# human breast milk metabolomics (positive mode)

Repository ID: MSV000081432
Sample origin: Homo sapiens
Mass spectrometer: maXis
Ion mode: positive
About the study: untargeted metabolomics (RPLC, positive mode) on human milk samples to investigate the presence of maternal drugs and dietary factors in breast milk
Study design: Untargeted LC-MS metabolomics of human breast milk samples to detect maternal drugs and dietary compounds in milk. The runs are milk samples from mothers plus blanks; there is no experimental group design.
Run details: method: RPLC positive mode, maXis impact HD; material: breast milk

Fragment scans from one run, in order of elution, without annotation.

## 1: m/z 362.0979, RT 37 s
peak_mz,Intensity
85.027,33
97.028,45
109.028,34
127.040,100
145.050,61
163.058,26
170.994,24
261.027,19
279.038,26
305.082,23

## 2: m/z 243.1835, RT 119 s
peak_mz,Intensity
84.079,10
95.089,9
101.027,8
102.091,100
116.985,7
123.117,24
128.106,11
128.124,8
130.086,10
185.975,9

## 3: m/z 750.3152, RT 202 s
peak_mz,Intensity
130.086,35
136.075,51
157.099,33
208.067,32
310.174,72
431.212,33
540.264,36
698.350,37
716.364,100
717.357,34

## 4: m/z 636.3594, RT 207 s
peak_mz,Intensity
110.072,95
181.098,77
183.149,92
208.111,64
209.095,65
252.109,70
363.208,64
420.235,100
420.733,60
588.349,72

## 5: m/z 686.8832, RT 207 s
peak_mz,Intensity
110.071,41
119.081,98
183.150,85
195.078,68
211.144,93
230.113,100
252.110,48
282.180,58
365.206,40
448.233,34

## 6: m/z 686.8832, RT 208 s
peak_mz,Intensity
110.072,61
119.081,95
183.149,83
195.077,71
211.145,56
230.114,100
252.109,50
282.184,54
365.204,46
448.232,40

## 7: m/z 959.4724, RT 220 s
peak_mz,Intensity
171.112,8
183.150,28
184.153,6
189.124,13
211.145,35
286.177,100
287.180,16
385.247,6
858.407,7
859.398,5

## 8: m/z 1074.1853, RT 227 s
peak_mz,Intensity
126.054,7
138.058,8
168.068,9
183.150,31
189.122,7
211.146,22
286.176,100
287.177,13
366.144,8
1011.471,7

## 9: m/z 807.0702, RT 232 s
peak_mz,Intensity
159.114,27
183.149,68
184.158,14
187.111,15
189.122,13
211.143,30
286.177,100
287.184,12
302.132,12
330.140,12

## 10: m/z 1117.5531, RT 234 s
peak_mz,Intensity
138.056,33
144.067,20
159.094,24
186.076,31
204.089,23
211.150,24
274.092,16
286.176,100
287.177,18
366.137,24

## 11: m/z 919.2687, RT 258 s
peak_mz,Intensity
86.096,54
120.084,57
172.108,100
205.121,63
227.174,57
230.114,78
280.166,86
298.177,79
409.248,57
729.406,67

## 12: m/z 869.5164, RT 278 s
peak_mz,Intensity
120.081,100
129.103,85
159.093,36
171.112,32
183.148,41
187.144,65
226.118,35
257.119,35
328.152,30
699.343,34

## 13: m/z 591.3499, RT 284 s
peak_mz,Intensity
105.034,3
105.072,7
117.069,7
191.085,8
233.132,24
234.139,5
278.190,100
279.193,27
280.201,5

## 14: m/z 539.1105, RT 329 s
peak_mz,Intensity
184.073,19
191.037,11
402.183,11
424.092,12
451.096,12
480.102,24
482.103,12
509.098,11
510.108,13
539.111,100

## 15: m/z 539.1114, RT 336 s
peak_mz,Intensity
159.006,13
231.018,13
304.037,12
372.963,13
386.919,13
450.085,19
453.091,18
482.104,12
537.094,21
539.110,100

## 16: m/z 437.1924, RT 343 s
peak_mz,Intensity
158.080,11
189.010,11
205.090,11
219.041,10
288.923,13
301.184,12
303.919,11
317.804,11
319.179,11
437.193,100

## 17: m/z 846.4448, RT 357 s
peak_mz,Intensity
119.086,100
120.089,11
129.056,8
135.081,46
147.066,6
281.139,20
415.212,61
416.216,16
417.215,4
437.194,47

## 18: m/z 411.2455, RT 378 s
peak_mz,Intensity
104.107,8
137.137,7
149.016,8
217.117,100
218.120,31
237.105,12
247.077,7
267.044,8
319.312,8
387.201,8

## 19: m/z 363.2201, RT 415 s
peak_mz,Intensity
105.001,100
106.080,8
106.997,12
143.090,9
159.119,8
164.079,9
177.021,11
190.970,9
240.128,8
265.944,9

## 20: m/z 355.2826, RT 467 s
peak_mz,Intensity
99.065,10
113.064,9
119.086,12
121.103,10
133.100,15
158.986,9
161.135,9
181.122,9
243.202,9
355.280,100

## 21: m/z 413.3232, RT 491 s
peak_mz,Intensity
119.084,9
138.140,9
167.077,9
184.927,10
188.082,12
294.140,9
351.329,10
381.332,10
408.084,10
413.324,100

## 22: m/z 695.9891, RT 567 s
peak_mz,Intensity
87.047,100
148.988,43
175.142,57
203.130,39
261.174,69
341.192,46
417.255,55
475.300,46
573.364,46
675.967,40

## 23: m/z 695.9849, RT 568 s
peak_mz,Intensity
87.046,100
117.094,36
175.132,41
226.950,28
233.176,26
241.107,26
476.307,23
646.441,35
675.459,31
676.459,26

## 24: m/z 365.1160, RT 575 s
peak_mz,Intensity
124.089,12
174.133,11
183.007,9
184.893,15
196.056,10
203.058,11
293.177,9
319.182,9
325.219,9
365.116,100

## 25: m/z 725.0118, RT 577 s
peak_mz,Intensity
87.046,100
117.095,42
203.136,68
226.959,37
233.182,50
261.177,43
319.220,43
365.113,58
704.477,51
722.495,38

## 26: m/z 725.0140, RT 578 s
peak_mz,Intensity
87.048,100
99.084,58
175.134,51
203.134,52
233.184,36
399.246,37
417.256,43
649.428,35
704.485,44
707.480,37

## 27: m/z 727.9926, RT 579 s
peak_mz,Intensity
87.045,20
147.153,16
157.126,16
233.093,16
237.114,20
262.185,22
294.964,17
365.124,19
475.308,21
727.993,100

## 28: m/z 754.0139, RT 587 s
peak_mz,Intensity
87.045,100
115.074,31
200.123,66
203.130,51
417.242,33
589.337,30
698.445,36
733.490,35
733.981,35
751.483,28

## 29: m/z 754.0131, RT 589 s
peak_mz,Intensity
87.046,95
99.081,49
117.091,47
145.086,65
184.077,65
203.128,100
226.959,55
233.179,72
365.106,62
533.326,58

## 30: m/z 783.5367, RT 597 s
peak_mz,Intensity
87.044,100
203.126,75
229.142,41
255.161,48
261.169,32
319.205,38
475.290,33
533.320,33
762.511,34
762.999,46

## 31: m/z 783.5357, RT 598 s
peak_mz,Intensity
87.046,100
140.958,23
158.963,27
200.121,34
203.128,41
245.110,26
359.202,28
476.304,25
762.514,35
763.021,29

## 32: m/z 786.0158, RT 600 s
peak_mz,Intensity
197.113,39
217.077,30
218.926,27
243.943,27
299.008,29
309.167,26
316.958,40
356.987,26
417.247,39
786.009,100

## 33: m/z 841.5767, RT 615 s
peak_mz,Intensity
87.043,100
117.092,37
145.086,31
203.127,80
203.170,30
226.960,34
255.155,36
261.169,44
323.049,31
841.578,30

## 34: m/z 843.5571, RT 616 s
peak_mz,Intensity
87.043,26
200.122,17
203.129,33
226.954,10
229.147,11
359.196,9
515.322,8
821.547,10
841.491,8
843.553,100

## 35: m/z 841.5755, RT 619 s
peak_mz,Intensity
87.045,100
117.090,48
203.126,87
226.956,50
233.172,53
247.215,47
262.168,46
417.246,42
649.419,46
823.542,47

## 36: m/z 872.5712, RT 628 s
peak_mz,Intensity
87.045,26
145.094,9
200.125,16
216.930,9
261.173,11
291.218,11
319.212,9
399.237,9
707.451,10
872.574,100

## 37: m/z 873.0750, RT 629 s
peak_mz,Intensity
175.132,14
200.119,10
203.127,31
204.132,10
206.899,9
341.193,17
475.289,8
823.537,10
850.072,10
873.070,100

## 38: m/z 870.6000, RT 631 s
peak_mz,Intensity
87.046,69
101.099,62
200.124,87
203.124,100
216.927,95
229.140,61
233.166,79
261.170,91
319.238,81
417.251,71

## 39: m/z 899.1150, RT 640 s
peak_mz,Intensity
87.046,93
99.047,43
145.086,75
203.129,59
229.139,77
261.173,100
319.210,59
360.206,51
417.256,44
765.491,43

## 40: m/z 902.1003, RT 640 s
peak_mz,Intensity
87.045,43
115.073,29
117.094,27
145.085,26
200.118,31
226.953,55
533.321,30
591.372,29
879.579,40
902.098,100

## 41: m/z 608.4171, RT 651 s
peak_mz,Intensity
158.961,6
200.953,5
237.103,5
268.993,10
308.954,5
314.178,5
427.368,6
503.168,5
588.385,7
608.420,100

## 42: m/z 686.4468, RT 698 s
peak_mz,Intensity
148.982,20
177.012,26
184.981,20
226.950,32
261.168,19
321.194,28
475.294,21
533.322,22
568.378,25
686.441,100

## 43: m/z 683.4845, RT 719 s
peak_mz,Intensity
115.075,17
177.023,19
178.093,19
251.122,18
451.127,19
615.494,100
616.505,60
617.499,22
637.555,18
647.385,17

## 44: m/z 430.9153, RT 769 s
peak_mz,Intensity
90.977,26
155.069,14
158.965,100
161.023,18
177.013,16
184.982,30
226.952,48
365.105,95
366.107,14
429.285,32

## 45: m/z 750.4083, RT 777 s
peak_mz,Intensity
118.985,4
617.380,4
693.351,4
709.383,100
709.527,7
710.388,34
711.385,57
712.381,16
712.504,4
747.464,6

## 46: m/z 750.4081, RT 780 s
peak_mz,Intensity
226.952,20
243.946,24
693.352,14
709.381,100
709.467,24
710.382,55
711.381,52
712.383,31
713.388,14
747.479,20

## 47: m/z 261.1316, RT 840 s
peak_mz,Intensity
102.051,13
105.074,22
107.046,22
107.968,20
130.075,14
131.052,15
138.091,13
161.096,46
164.106,21
261.133,100

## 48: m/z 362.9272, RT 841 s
peak_mz,Intensity
90.978,100
90.994,26
148.985,23
157.077,30
158.964,53
205.922,27
220.063,23
226.956,55
227.021,25
361.144,45
